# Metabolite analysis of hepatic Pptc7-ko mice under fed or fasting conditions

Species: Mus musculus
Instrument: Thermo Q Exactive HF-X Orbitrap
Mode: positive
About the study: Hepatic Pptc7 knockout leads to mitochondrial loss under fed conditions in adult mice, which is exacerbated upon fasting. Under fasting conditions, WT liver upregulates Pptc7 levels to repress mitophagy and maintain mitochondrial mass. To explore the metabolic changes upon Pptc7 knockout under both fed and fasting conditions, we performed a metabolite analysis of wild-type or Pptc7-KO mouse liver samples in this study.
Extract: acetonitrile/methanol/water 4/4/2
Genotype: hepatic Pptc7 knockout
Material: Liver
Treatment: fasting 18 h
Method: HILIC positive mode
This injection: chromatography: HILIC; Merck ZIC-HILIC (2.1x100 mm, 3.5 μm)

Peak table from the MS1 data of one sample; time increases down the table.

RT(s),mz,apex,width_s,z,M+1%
615,134.118,1.8e6,25,-,-
615,542.069,1.2e6,4,1,17
615,74.097,1.1e6,4,-,-
615,176.128,3.9e5,10,-,-
615,407.111,3.5e5,4,-,-
615,305.303,2.9e5,20,-,-
615,582.064,2.5e5,6,-,-
615,165.051,1.5e6,25,-,-
615,102.092,1.3e6,7,-,-
615,222.055,1.2e6,17,-,-
615,247.894,6.7e5,7,-,-
615,146.019,5.5e5,17,-,-
615,222.005,5.3e5,8,-,-
615,270.131,5.1e5,4,-,-
615,90.092,4.9e5,15,-,-
615,206.077,3.2e5,6,-,-
615,247.196,2.7e5,6,-,-
616,129.066,1.8e6,2,-,-
616,105.043,1.4e6,11,-,-
616,225.207,8.5e5,26,-,-
616,111.092,4.1e5,32,-,-
616,139.123,2.6e5,36,-,-
617,663.454,2.6e6,25,1,48
617,852.180,1.3e6,3,1,35
617,140.068,1.3e6,6,-,-
617,316.983,8.1e5,5,-,-
617,140.002,5.3e5,23,-,-
617,156.042,5.0e5,4,-,-
617,680.480,4.5e5,25,-,-
617,189.076,3.5e5,5,-,-
617,144.982,3.5e5,15,-,-
617,302.305,2.6e5,24,-,-
617,780.552,1.4e6,2,-,-
617,372.084,1.1e6,4,1,9
617,74.061,8.8e5,3,-,-
617,274.274,6.9e5,31,-,-
617,804.551,6.0e5,6,-,-
617,828.551,5.3e5,4,-,-
618,133.069,2.6e6,5,1,12
618,203.139,3.8e5,4,-,-
